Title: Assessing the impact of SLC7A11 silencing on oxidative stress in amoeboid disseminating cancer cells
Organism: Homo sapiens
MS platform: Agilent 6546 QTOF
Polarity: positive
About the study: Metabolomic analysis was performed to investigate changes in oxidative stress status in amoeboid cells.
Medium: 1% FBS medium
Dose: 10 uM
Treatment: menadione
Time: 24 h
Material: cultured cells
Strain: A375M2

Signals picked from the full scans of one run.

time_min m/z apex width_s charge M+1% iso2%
17.26 460.265 2.4e4 6 1 31 -
17.26 967.582 1.6e4 9 1 63 31
17.26 281.136 1.0e4 7 - - -
17.26 499.160 8.1e3 5 - - -
17.26 432.235 5.8e3 7 - - -
17.28 400.339 1.2e4 5 1 31 -
17.28 135.079 8.6e3 6 - - -
17.28 293.293 7.0e3 5 - - -
17.31 805.530 9.7e3 6 - - -
17.33 563.466 8.6e3 11 - - -
17.33 391.326 5.9e3 7 - - -
17.34 340.355 3.2e4 5 1 25 -
17.34 475.321 1.1e4 24 - - -
17.34 359.144 1.1e4 6 - - -
17.36 606.489 1.8e4 8 1 33 -
17.36 650.515 1.7e4 7 1 38 -
17.38 518.437 3.0e4 7 1 29 10
17.38 694.542 1.1e4 6 1 53 -
17.38 327.174 7.9e3 5 - - -
17.38 738.566 6.8e3 6 1 49 -
17.38 430.385 6.7e3 6 - - -
17.39 562.463 1.9e4 11 - - -
17.39 617.243 1.6e4 9 1 48 -
17.39 329.133 1.5e4 7 1 20 -
17.39 410.371 5.2e3 6 - - -
17.41 395.164 3.0e4 12 1 24 -
17.41 409.339 1.8e4 5 1 27 -
17.41 113.059 6.1e3 7 - - -
17.43 433.338 1.5e4 6 1 38 -
17.43 251.124 5.8e3 10 - - -
17.43 571.358 5.5e3 47 - - -
17.45 393.148 1.1e4 7 - - -
17.45 339.151 9.3e3 8 1 24 -
17.45 476.353 6.4e3 4 - - -
17.45 345.181 5.5e3 7 - - -
17.46 135.079 1.3e4 6 - - -
17.46 107.084 1.2e4 7 - - -
17.46 269.136 1.0e4 7 1 24 -
17.46 331.166 1.0e4 6 - - -
17.46 181.121 9.9e3 6 - - -
